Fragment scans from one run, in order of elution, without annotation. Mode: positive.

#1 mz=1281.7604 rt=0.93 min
#mz;int
1281.757;999
100.110;240

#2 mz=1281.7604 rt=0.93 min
#mz;int
1281.761;999
1253.768;47
1197.705;85
1196.703;66
1178.700;105
1070.628;26
741.423;33
686.410;135

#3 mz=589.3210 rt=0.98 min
#mz;int
589.319;249
558.297;136
557.295;439
525.267;71
514.266;69
513.268;127
501.300;49
490.236;150
489.231;417
472.203;135
449.232;41
446.212;117
445.211;496
444.209;999
428.181;69
413.182;49
412.183;71
401.186;85
400.183;530
372.161;43
371.156;143
370.172;69
344.167;52
343.161;143
327.134;93
292.127;65
209.126;100

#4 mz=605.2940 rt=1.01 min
#mz;int
605.294;999
591.358;30
573.267;18
546.307;9
503.310;6
488.184;7
485.287;6
438.298;6
326.246;6
289.141;7
284.177;15
277.144;13
166.085;14
133.084;20
100.110;19

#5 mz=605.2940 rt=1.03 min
#mz;int
605.293;999
591.359;12
590.461;6
573.265;23
572.299;11
559.285;6
521.063;7
488.176;22
408.242;8
327.195;7
326.248;7
177.111;14
134.088;6
121.080;13
100.111;34

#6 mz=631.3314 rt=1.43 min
#mz;int
631.332;999
614.321;50
613.317;154
600.307;22
599.298;44
589.314;51
588.304;117
587.304;256
582.290;30
581.288;32
555.276;29
543.314;35
541.298;20
525.280;30
524.274;25
523.273;99
505.258;25
495.247;31
491.220;27
490.214;64
479.243;57
474.211;25
472.208;21
445.214;22
444.210;153
418.233;30
400.185;25
392.176;26
382.208;24
343.164;31
340.189;22
327.131;33
285.168;24
283.162;207
265.150;24
156.098;22

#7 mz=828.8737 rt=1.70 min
#mz;int
821.400;395
803.416;404
797.418;334
770.360;489
754.282;475
664.311;533
581.275;326
558.254;519
537.187;582
536.191;319
524.239;495
516.257;532
509.216;356
476.191;330
389.208;679
351.230;552
347.171;400
345.163;321
327.077;364
307.101;534
305.177;328
290.151;999
290.105;313
259.134;462
257.051;416
236.094;344
207.065;492
201.087;595
193.096;310
150.014;408
149.054;383
132.002;861
120.002;478
118.083;359
100.111;835
98.096;475

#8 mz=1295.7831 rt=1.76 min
#mz;int
1295.777;999
1273.458;43
1239.548;70
1035.414;83
949.850;177
729.227;108

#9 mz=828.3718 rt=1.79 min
#mz;int
828.372;999
823.378;18
822.391;55
821.378;36
820.090;14
819.876;29
819.364;36
814.870;9
814.493;13
813.868;15
813.378;48
796.367;31
795.823;24
794.847;10
782.340;38
776.353;41
775.848;31
765.977;8
765.814;60
762.842;29
753.851;40
751.327;13
747.842;45
713.390;11
648.784;21
594.735;22
584.853;23
545.703;36
536.365;27
478.268;13
247.090;25
150.011;41
89.060;44

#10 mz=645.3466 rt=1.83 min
#mz;int
645.346;999
632.371;50
628.378;28
605.873;39
601.317;55
597.655;12
576.439;10
576.336;33
575.228;17
530.301;23
527.744;13
501.215;26
489.318;62
343.222;132
315.225;40
315.193;21
167.105;8
159.080;37
155.108;37
100.112;177
83.048;24

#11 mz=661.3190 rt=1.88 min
#mz;int
661.319;999
625.391;11
618.304;11
540.822;7
437.728;20
404.201;8
292.142;6
201.087;24
149.059;37
101.062;24
89.059;10

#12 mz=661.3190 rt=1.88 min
#mz;int
661.321;999
644.312;84
617.824;66
545.315;145
511.087;502
507.295;104
403.292;59
342.113;90
283.133;103
273.125;154
245.119;338
173.119;269
155.106;63
135.082;35

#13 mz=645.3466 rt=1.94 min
#mz;int
493.256;561
444.208;349
435.235;198
424.224;214
423.223;169
414.196;224
406.194;299
401.182;284
400.180;999
396.178;245
382.162;253
371.160;434
368.161;313
356.191;337
352.182;229
346.147;391
345.139;349
343.163;213
336.158;171
334.171;239
327.164;238
327.131;203
319.162;184
297.176;374
281.116;372
263.116;205
242.115;188
237.165;306
211.104;188
194.112;317
179.105;408
142.046;539
121.035;395
100.112;403
98.020;528
97.100;217

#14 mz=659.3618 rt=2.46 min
#mz;int
605.301;75
604.302;344
603.298;691
492.219;41
491.217;273
490.215;999
458.186;51
446.224;40
446.186;78
390.171;44
389.168;131
382.159;45
371.153;58
345.174;43
343.162;43
184.148;42

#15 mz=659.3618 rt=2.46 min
#mz;int
491.218;141
490.217;227
472.209;179
460.189;88
459.189;246
458.186;266
446.186;89
440.171;136
414.158;108
404.216;135
400.186;114
396.183;78
390.173;187
389.165;999
383.159;99
382.182;81
381.171;84
372.165;118
371.157;214
358.168;106
348.745;121
345.143;431
343.163;171
327.167;153
327.131;320
310.135;110
277.113;169
248.061;92
201.097;96
191.116;89
179.076;117
179.053;99
149.093;100
142.046;445
131.082;107
119.087;108

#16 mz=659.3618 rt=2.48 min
#mz;int
659.361;999
605.307;65
604.303;158
603.299;635
490.212;47

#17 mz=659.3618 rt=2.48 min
#mz;int
605.301;89
604.300;443
603.299;631
559.276;49
495.241;51
492.221;81
491.216;430
490.214;999
458.188;42
446.188;95
429.175;52
389.168;126
371.155;80
257.176;41

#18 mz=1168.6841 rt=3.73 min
#mz;int
1168.683;999
1084.635;6
1083.628;27
1028.643;7
292.162;5

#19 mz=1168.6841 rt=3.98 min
#mz;int
1168.682;370
1085.636;257
1084.633;731
1083.631;999
1052.610;51
1051.600;130
889.543;51
888.541;153
741.414;92

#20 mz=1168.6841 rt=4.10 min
#mz;int
1168.683;999
1148.684;7
1084.637;5
1083.627;15
951.544;6
832.510;7

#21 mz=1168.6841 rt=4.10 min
#mz;int
1168.683;999
1136.650;11
1085.634;8
1084.633;77
1083.630;112
1051.596;14
1005.588;7
983.569;5
888.536;10
826.469;7
779.455;5
741.412;6
728.453;5
679.395;7
112.039;5

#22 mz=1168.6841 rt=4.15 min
#mz;int
1168.683;999
1084.632;6
1083.624;24

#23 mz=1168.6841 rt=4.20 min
#mz;int
1168.681;999
1083.632;25
951.543;5
205.128;8

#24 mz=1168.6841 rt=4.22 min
#mz;int
1168.681;999
1136.657;8
1135.122;7
1084.627;13
1083.623;24
1053.597;6
1005.593;5
983.603;9
922.804;5
888.533;32
860.375;13
856.507;19
826.470;6
779.443;9
741.412;5
387.197;6

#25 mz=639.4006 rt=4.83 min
#mz;int
639.400;999
561.237;124
548.744;112
536.272;88
529.337;254
485.297;273
484.294;58
468.305;65
467.289;390
402.198;65
371.185;132
362.157;126
328.171;192
327.188;154
297.155;36
223.147;159
213.106;138
207.103;97
186.079;361
176.113;309
155.079;222
145.113;97
143.068;302
133.084;431
133.063;157
107.082;68
101.025;116
89.059;137

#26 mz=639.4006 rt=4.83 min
#mz;int
639.399;145
587.343;335
435.213;120
224.119;671
167.035;219
71.048;134
69.069;999
57.070;854

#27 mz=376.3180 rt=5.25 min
#mz;int
376.318;999
360.216;8
335.156;29
283.026;24
175.095;71

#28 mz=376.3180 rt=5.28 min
#mz;int
376.318;999
359.181;15
331.225;50
330.211;46
222.964;49
213.049;128
140.039;111

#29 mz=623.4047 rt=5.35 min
#mz;int
623.405;999
605.398;38
595.354;18
550.257;81
532.344;11
531.343;57
483.252;33
469.265;47
432.160;25
412.268;29
339.285;34
330.174;8
301.152;11
295.162;47
261.139;14
247.171;12
221.136;65
183.121;8

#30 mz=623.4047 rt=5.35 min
#mz;int
541.214;213
423.370;342
419.218;286
319.308;270
283.164;574
262.210;387
243.097;130
221.129;371
207.113;779
198.966;47
195.113;628
154.026;59
146.024;253
111.856;137
105.069;999
59.049;687

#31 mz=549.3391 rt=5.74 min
#mz;int
549.339;999
478.214;92
431.019;9
307.176;29
177.110;71
113.128;24
97.100;25
89.059;19
85.103;96
70.064;166

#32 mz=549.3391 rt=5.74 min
#mz;int
549.337;999
484.143;182
478.431;146
478.254;202
463.228;328
423.200;185
242.107;369
184.072;266
140.043;151
97.101;307
96.052;356
89.060;430
85.101;134
82.072;265

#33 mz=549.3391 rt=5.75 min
#mz;int
463.224;666
409.246;57
333.169;377
281.137;198
271.157;367
266.997;264
205.099;999
140.084;194
125.019;141
98.043;88
96.043;53
96.018;893
79.056;559

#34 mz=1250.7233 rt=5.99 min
#mz;int
1250.723;999
1218.678;10
1204.852;14
1188.982;15
1166.764;9
1165.672;11
1165.590;8
1056.599;21
1047.393;21
974.501;6
826.474;7
815.406;6
679.194;34
458.260;13

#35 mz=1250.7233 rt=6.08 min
#mz;int
1250.722;999
1235.174;32
1218.690;12
1179.714;14
1169.686;11
1166.684;70
1165.668;169
1134.629;18
1113.268;24
991.388;15
937.570;10
927.588;10
861.495;19
742.416;19
741.422;19
723.385;10
585.315;10
357.723;52
333.169;26
321.039;10
233.154;22
167.078;21

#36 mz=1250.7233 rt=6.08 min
#mz;int
1250.717;821
1220.697;56
1218.717;52
1218.681;53
1167.675;290
1166.902;73
1166.674;933
1165.670;999
1135.653;49
1134.661;64
1133.649;170
971.578;82
970.622;55
970.574;132
939.554;50
861.494;43
827.469;48
826.464;103
771.452;63
757.444;81
741.407;92
740.352;67
709.386;81
681.403;41
585.323;53
514.307;43
463.219;78
169.982;96

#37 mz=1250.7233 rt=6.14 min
#mz;int
1250.723;999
1226.114;17
1183.952;16
1167.654;13
1165.651;59
1034.375;13
938.551;17
855.062;6
782.599;10
767.460;15
587.327;17
540.230;8
457.216;18

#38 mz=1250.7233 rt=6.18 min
#mz;int
1250.722;999
1238.560;10
1210.383;14
1209.203;19
1165.664;32
1142.667;18
1133.626;9
1032.922;10
725.377;6
533.116;42
478.283;21
266.135;42

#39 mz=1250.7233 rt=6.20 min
#mz;int
1250.722;999
1230.238;19
1218.695;15
1192.220;10
1168.723;7
1168.379;7
1167.310;6
1165.670;28
1118.767;6
808.406;15
739.430;13
76.923;7

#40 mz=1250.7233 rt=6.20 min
#mz;int
1250.724;999
1233.816;29
1220.719;25
1218.678;6
1188.683;8
1170.470;8
1166.906;7
1166.668;68
1165.667;83
1146.390;8
1135.439;11
1134.668;26
1134.490;13
1133.627;19
1110.913;10
1101.601;13
1084.638;7
1055.607;10
971.579;5
938.546;11
906.416;7
902.462;10
888.831;5
861.489;8
842.489;14
841.444;7
822.506;9
815.478;21
805.900;8
784.457;5
759.365;8
741.407;21
725.421;17
346.177;15

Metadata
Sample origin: Tunicata
Mass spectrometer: 6545 Q-TOF LC/MS
Study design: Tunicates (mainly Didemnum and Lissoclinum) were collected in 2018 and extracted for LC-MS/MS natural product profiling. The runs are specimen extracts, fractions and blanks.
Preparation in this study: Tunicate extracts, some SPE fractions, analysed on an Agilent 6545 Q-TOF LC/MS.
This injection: material: tunicate; method: Agilent 6545 Q-TOF LC/MS
Title: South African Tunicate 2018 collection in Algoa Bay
